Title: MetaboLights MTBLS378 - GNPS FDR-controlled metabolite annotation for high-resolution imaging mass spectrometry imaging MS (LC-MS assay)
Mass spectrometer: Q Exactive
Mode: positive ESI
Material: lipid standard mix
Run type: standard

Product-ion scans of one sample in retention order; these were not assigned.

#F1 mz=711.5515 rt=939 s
184.074=100
322.129=92
297.097=75
279.087=66
378.192=43
278.139=41
353.161=24
334.203=20
396.203=18
340.140=11
261.074=8
452.263=5
185.078=4
613.481=4
409.223=4
255.085=4
322.092=4
233.082=3
304.121=3
250.144=3
637.125=3
280.117=2

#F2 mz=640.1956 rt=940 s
184.073=100
71.038=20
71.042=19
355.072=7
269.067=7
335.259=4
206.178=4
506.322=3
93.102=3

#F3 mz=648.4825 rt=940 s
184.074=100
70.980=28
648.478=26
490.356=15
304.154=12
518.347=12
286.145=12
462.283=11
185.077=10
350.160=8
528.339=5
406.220=4
550.329=3
61.041=2
127.039=2
74.107=2

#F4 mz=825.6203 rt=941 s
352.176=100
184.074=87
334.165=67
464.301=16
185.077=6
394.185=5
306.170=3
482.315=3
86.097=2
316.153=2
288.159=2
104.107=2

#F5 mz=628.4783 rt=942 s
239.055=100
184.074=59
257.066=53
295.118=29
369.192=26
265.271=17
351.180=10
264.269=9
266.276=8
313.128=7
185.077=4
466.449=4
448.443=4
221.046=3
133.086=3
149.060=3
415.256=3
355.069=2
89.060=2
71.087=2
250.289=2
447.443=2

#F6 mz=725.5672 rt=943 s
184.074=100
336.145=55
251.092=52
269.102=33
185.077=12
667.493=10
294.134=10
290.140=7
392.203=3
541.232=2
284.346=2
391.128=2
348.816=2
82.112=2
318.133=2
117.011=2
195.928=2

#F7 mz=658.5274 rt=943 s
241.071=100
184.074=87
297.133=27
371.205=18
259.081=15
133.086=10
257.067=6
89.061=5
239.056=4
71.086=4
197.081=4
459.283=4
240.060=4
223.061=4
258.068=4
177.113=3
57.071=3
312.281=3
303.904=3
349.251=3
437.279=3
249.951=3

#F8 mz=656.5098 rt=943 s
239.055=100
257.066=87
184.074=79
369.191=30
295.117=11
253.071=11
71.949=10
221.046=9
351.181=8
104.108=8
185.078=6
71.087=6
337.200=6
496.342=3
57.071=3
639.307=3
313.129=2
497.341=2
355.076=2
498.348=2
481.318=2
177.055=2

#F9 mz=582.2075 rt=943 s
237.079=100
184.074=55
71.044=11
311.097=7

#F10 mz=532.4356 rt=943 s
434.382=100
184.074=39
245.117=20
217.123=5
111.054=5

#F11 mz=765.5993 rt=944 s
184.074=100
348.145=44
404.207=12
185.078=6
181.050=5
306.135=4
366.154=3
258.149=3
304.155=3
302.137=2
330.134=2
765.593=2
422.217=2
86.097=2
104.107=1

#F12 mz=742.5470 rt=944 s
251.092=100
269.102=97
381.227=19
184.074=18
311.113=6
233.081=4
363.217=2
329.124=2
441.248=2
223.097=1
70.942=1
493.353=1

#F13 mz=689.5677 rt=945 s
184.074=100
464.447=37
626.499=36
264.269=27
446.437=14
185.077=10
265.273=3
465.445=1
434.436=1
682.049=1
565.387=1

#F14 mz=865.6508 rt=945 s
184.074=100
364.176=22
346.165=14
185.077=8
865.640=5
476.300=3
86.097=2
104.107=2
186.078=2
731.468=1
675.443=1
328.155=1

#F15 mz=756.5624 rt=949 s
184.074=100
297.097=63
353.160=22
279.087=21
409.223=14
335.149=7
71.051=6
465.285=5
185.077=5
651.483=4
261.078=4
71.055=4
251.092=3
539.356=3
427.233=1
104.108=1
381.227=1
723.815=1
237.077=1
317.139=1
521.348=1

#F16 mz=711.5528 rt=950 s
184.074=100
312.108=74
322.128=55
378.192=20
340.141=18
532.410=18
266.102=18
616.498=14
278.139=12
279.086=8
334.202=8
284.114=7
338.279=7
87.093=6
261.221=5
71.086=5
335.254=5
123.118=5
424.238=5
642.507=5
531.402=5
382.289=4

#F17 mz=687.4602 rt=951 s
184.074=100
599.372=81
687.457=11
185.078=5
434.243=4
74.097=4
462.971=3
438.461=3
402.195=3
644.723=3
415.037=3
476.004=3
624.363=3
518.339=3
479.007=2
202.940=2
289.249=2
75.878=2

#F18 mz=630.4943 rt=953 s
241.071=100
297.133=51
184.074=35
315.144=24
371.206=8
197.081=8
71.086=6
223.061=5
259.082=5
169.050=4
427.267=3
57.071=1
296.120=1
185.076=1
240.058=1

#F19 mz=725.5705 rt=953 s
294.134=100
184.074=40
250.144=19
251.091=13
312.144=8
71.014=6
185.077=4
76.077=4
71.019=3
406.261=3
311.112=3
266.139=2
307.119=2
71.086=1
723.804=1
248.129=1
397.943=1

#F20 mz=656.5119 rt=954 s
184.074=100
239.055=77
253.070=20
295.118=17
313.129=16
351.178=14
425.255=13
481.316=12
104.108=12
369.193=11
337.203=8
71.086=8
257.067=4
497.346=4
496.341=3
221.046=3
185.077=3
253.048=3
639.312=3
181.051=3
186.078=2
537.368=2

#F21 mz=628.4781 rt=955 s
239.055=100
184.073=53
295.118=41
351.181=37
313.128=36
425.253=20
481.317=19
221.045=17
369.190=11
257.066=11
71.087=7
133.086=6
407.243=3
415.255=3
537.379=3
255.077=3
185.077=3
89.060=2
254.076=2
250.041=2
253.072=2
149.061=2

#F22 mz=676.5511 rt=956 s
613.483=100
337.274=61
184.074=50
351.253=47
277.216=41
179.143=22
185.077=9
295.227=6
186.078=5
135.117=4
99.081=2
81.071=2
121.102=2
515.411=1

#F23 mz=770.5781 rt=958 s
269.102=100
184.074=54
381.227=21
251.092=19
770.579=7
185.077=3
493.353=2
311.112=2
104.108=1

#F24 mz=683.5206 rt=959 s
312.108=100
184.074=96
266.103=44
59.061=44
294.098=22
284.114=15
638.306=11
185.077=5
71.087=5
238.108=4
86.097=3
339.305=3
375.429=3
267.146=3
266.997=3
111.985=2

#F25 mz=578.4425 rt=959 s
578.443=100
466.317=54
184.073=45
354.192=6
515.482=4
278.112=4
104.107=4
211.237=3
113.864=3
62.939=3

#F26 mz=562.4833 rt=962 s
433.332=100
184.074=45
320.151=30
267.268=25
264.269=13
446.436=4
537.914=4
185.078=4
142.001=4
219.011=3
464.445=3
195.194=3
457.014=3
136.060=3

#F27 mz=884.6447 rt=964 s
184.074=100
351.108=39
407.171=11
425.181=7
198.089=6
185.077=5
305.102=3
369.118=3
86.097=3
104.108=2
333.096=2
537.305=2

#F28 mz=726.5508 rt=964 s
184.074=100
512.359=78
294.134=37
452.336=19
295.137=19
340.213=16
250.144=16
354.228=15
400.232=14
312.145=13
543.493=12
313.149=9
251.147=8
470.347=8
596.414=6
242.103=6
322.202=3
466.353=3
484.362=3
382.224=3
407.261=3
568.422=3

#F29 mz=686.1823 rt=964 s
184.074=100
239.095=32
475.004=28
167.055=17
355.071=15
563.075=15
489.056=11
221.085=11
429.090=11
91.058=11
418.996=9
359.028=9
426.321=9
149.045=8
299.063=7
185.077=6
460.953=6
651.145=6
71.015=5
264.269=4
225.043=4
73.048=4

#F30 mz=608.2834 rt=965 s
184.074=100
572.308=100
70.970=69
550.326=8
331.954=6
344.832=5
483.805=5
104.895=5
228.118=5
147.992=4

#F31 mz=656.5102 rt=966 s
225.076=100
184.074=43
253.071=11
337.201=9
239.056=8
467.339=7
309.134=5
355.212=3
327.142=3
104.108=3
185.076=2
639.318=2
436.045=1
312.104=1
496.341=1
497.858=1
549.298=1
403.789=1
377.838=1

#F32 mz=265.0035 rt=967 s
265.004=100
256.003=78
71.049=23
71.045=16
223.978=4
83.950=3
140.836=3
190.056=3
172.832=3

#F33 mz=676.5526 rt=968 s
613.483=100
184.074=98
277.216=68
337.274=57
351.253=40
185.077=21
186.078=10
151.112=3
321.152=2
259.207=2
295.228=1
320.150=1
231.211=1
207.139=1
241.195=1
227.128=1

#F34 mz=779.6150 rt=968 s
320.150=100
184.074=92
338.160=17
779.619=11
450.285=10
302.139=7
185.077=5
562.410=3
351.107=3
274.144=2
86.097=2
104.107=2
292.154=1
432.274=1

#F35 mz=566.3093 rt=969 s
184.074=100
566.306=35
229.071=12
211.061=6
230.074=3
185.077=2
545.918=1
423.068=1
180.883=1
411.988=1
154.136=1
116.892=1
149.888=1
68.890=1
109.883=1

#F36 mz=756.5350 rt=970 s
184.074=100
756.540=84
325.128=24
70.946=14
185.078=6
279.088=5
251.093=5
297.100=5
311.077=4
265.108=2
70.951=2
118.123=2
283.119=2
320.150=2
104.108=2
648.541=1
117.060=1
509.675=1
283.083=1
748.308=1
85.077=1
265.073=1

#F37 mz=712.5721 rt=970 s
74.097=100
184.074=54
225.076=10
74.061=3
263.731=1
87.092=1
444.169=1
540.286=1
292.814=1
266.151=1
191.214=1

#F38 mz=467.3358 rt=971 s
225.076=100
197.081=8
401.923=6
79.067=5
166.099=5
79.103=5

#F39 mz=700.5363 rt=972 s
184.074=100
225.076=44
74.097=9
467.335=7
185.077=3
528.109=2
60.082=2
538.411=2
236.190=2
100.995=2
214.933=2
228.846=2

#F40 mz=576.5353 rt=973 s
184.073=100
518.320=21
522.401=11
298.210=6
167.084=6
334.232=6

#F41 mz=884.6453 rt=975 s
184.074=100
351.108=71
407.170=24
425.181=16
481.245=8
537.307=7
333.097=6
884.649=5
369.118=5
185.077=4
305.102=4
389.160=3
463.233=3
104.108=3
86.097=2
593.365=2
61.928=1

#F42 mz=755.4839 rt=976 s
184.074=100
698.530=54
325.129=25
639.456=15
297.098=11
697.522=8
311.076=8
293.066=7
279.087=7
367.139=6
86.097=5
638.451=5
185.077=5
698.414=2
723.854=2
85.077=2
297.129=2
385.150=1
495.560=1
237.790=1
619.080=1
356.156=1

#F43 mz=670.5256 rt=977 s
211.060=100
309.134=41
253.071=41
327.144=39
184.074=37
355.070=19
383.206=15
341.196=10
323.187=8
281.139=8
453.323=6
271.082=6
229.072=6
670.523=5
235.062=5
299.151=3
371.102=3
355.212=2
239.094=2
337.202=2
225.077=2
439.268=2

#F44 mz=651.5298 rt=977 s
280.118=100
262.108=59
184.073=42
252.124=6
298.129=6
71.086=6
392.245=3
416.906=2
234.111=2
250.129=2
170.133=2
57.071=1
56.998=1
67.076=1
116.130=1

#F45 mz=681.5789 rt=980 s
264.123=100
282.134=81
184.074=57
681.576=16
394.260=6
323.112=3
192.141=2
185.077=2
507.687=2
398.663=2
170.812=1
84.943=1

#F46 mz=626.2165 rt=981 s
299.062=100
297.083=53
223.064=42
184.073=33
429.089=25
355.070=23
387.134=15
359.029=15
369.122=14
281.051=14
239.096=7
167.056=6
415.037=6
149.046=2
221.086=2
503.104=2
371.099=2
264.271=2
225.043=2
373.081=2
91.058=1
250.876=1

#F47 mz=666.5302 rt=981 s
184.074=100
631.493=89
351.253=86
355.285=73
666.530=28
277.218=7
299.259=5
287.993=5
242.015=4
408.928=4
51.058=3
117.891=3

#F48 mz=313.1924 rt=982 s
215.083=100
70.993=61
271.228=33
159.020=9
70.997=8
271.147=6
152.863=6
71.087=5
129.832=4

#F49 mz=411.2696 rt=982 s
155.010=100
394.242=55
70.931=27
240.240=26
70.927=18
156.014=16
239.237=5
393.382=5
404.021=4
95.086=4
83.086=4

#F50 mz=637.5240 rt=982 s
264.123=100
265.127=59
581.243=54
282.134=48
184.074=24
283.137=22
522.465=11
57.071=7
525.182=6
192.139=3
71.086=3
193.143=3
238.144=2
70.053=2
516.524=2
593.013=2
114.994=2
244.808=2

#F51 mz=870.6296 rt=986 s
323.113=100
184.074=54
379.176=21
305.102=14
509.311=11
397.186=8
365.122=4
435.237=4
453.248=4
341.123=4
185.077=3
287.091=2
439.198=2
383.131=2
86.097=1
361.167=1
104.107=1
565.374=1
277.107=1
259.097=1
417.230=1

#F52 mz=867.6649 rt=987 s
184.074=100
380.171=26
436.233=21
362.160=15
185.078=5
206.056=3
762.612=3
104.107=2
86.097=2

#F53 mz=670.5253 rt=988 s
239.092=100
225.076=99
211.061=78
184.074=73
229.071=47
355.071=35
243.087=31
355.211=27
341.196=21
323.184=12
309.206=11
467.337=7
371.100=6
337.201=6
207.066=6
630.797=4
550.329=4
453.316=4
225.097=4
91.058=4
486.674=4
476.002=4

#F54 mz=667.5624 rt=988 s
184.074=100
632.498=33
268.119=27
351.254=20
352.257=20
356.289=19
276.124=19
355.285=17
250.108=17
72.003=16
294.135=8
277.128=8
555.411=8
72.006=8
543.499=7
282.135=7
278.130=7
573.310=6
264.123=5
185.077=5
178.095=4
300.266=4

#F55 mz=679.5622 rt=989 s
184.074=100
280.118=77
262.108=39
185.077=17
679.554=10
392.243=5
186.078=5
325.092=4
656.334=4
380.171=3
307.079=3
115.891=3
101.090=3
62.067=3

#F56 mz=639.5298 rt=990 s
225.076=100
268.118=22
243.087=19
337.201=15
184.073=10
250.108=9
207.065=8
355.212=7
71.086=4
467.337=2
267.087=1
57.071=1
222.113=1
253.071=1

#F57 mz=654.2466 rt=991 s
637.306=100
184.074=50
581.244=31
282.134=24
264.124=18
265.128=14
542.492=12
283.137=11
239.092=5
588.301=3
281.121=3
240.094=3
359.677=3
55.021=2

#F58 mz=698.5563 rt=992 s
184.073=100
239.092=72
60.082=51
70.964=27
639.456=23
59.061=21
70.969=11
74.097=5
185.077=5
299.062=4
86.097=4
530.850=4
505.470=3
221.082=3
432.003=3
92.010=3
99.950=2

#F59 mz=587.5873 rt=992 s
587.588=100
184.073=14
320.296=6
549.408=2
546.804=2
182.118=1

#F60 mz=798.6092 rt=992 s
184.074=100
325.092=58
381.155=41
307.082=37
185.077=9
263.092=7
686.569=6
70.932=5
279.087=5
399.166=2
71.086=2
437.216=2
104.107=2
511.291=2
261.076=2
186.078=1
343.103=1
780.554=1
335.148=1
86.097=1
297.098=1
235.097=1

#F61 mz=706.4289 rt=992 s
184.074=100
185.077=14
186.078=11
672.422=3
71.009=2
59.061=2
688.417=2
187.081=1

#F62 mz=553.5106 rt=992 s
264.268=100
508.454=76
184.073=36
313.181=20
446.438=14
265.272=7
326.287=7
506.494=6
251.165=5
268.267=4
319.120=4
356.072=4
167.175=3
185.985=3

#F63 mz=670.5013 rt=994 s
670.503=100
239.092=25
184.074=16
225.076=11
211.061=7
355.068=6
229.071=5
337.203=4
309.207=4
281.103=2
291.195=1
550.330=1
323.081=1
337.959=1
243.087=1
628.921=1
116.943=1
351.363=1
327.219=1
112.089=1
68.074=1
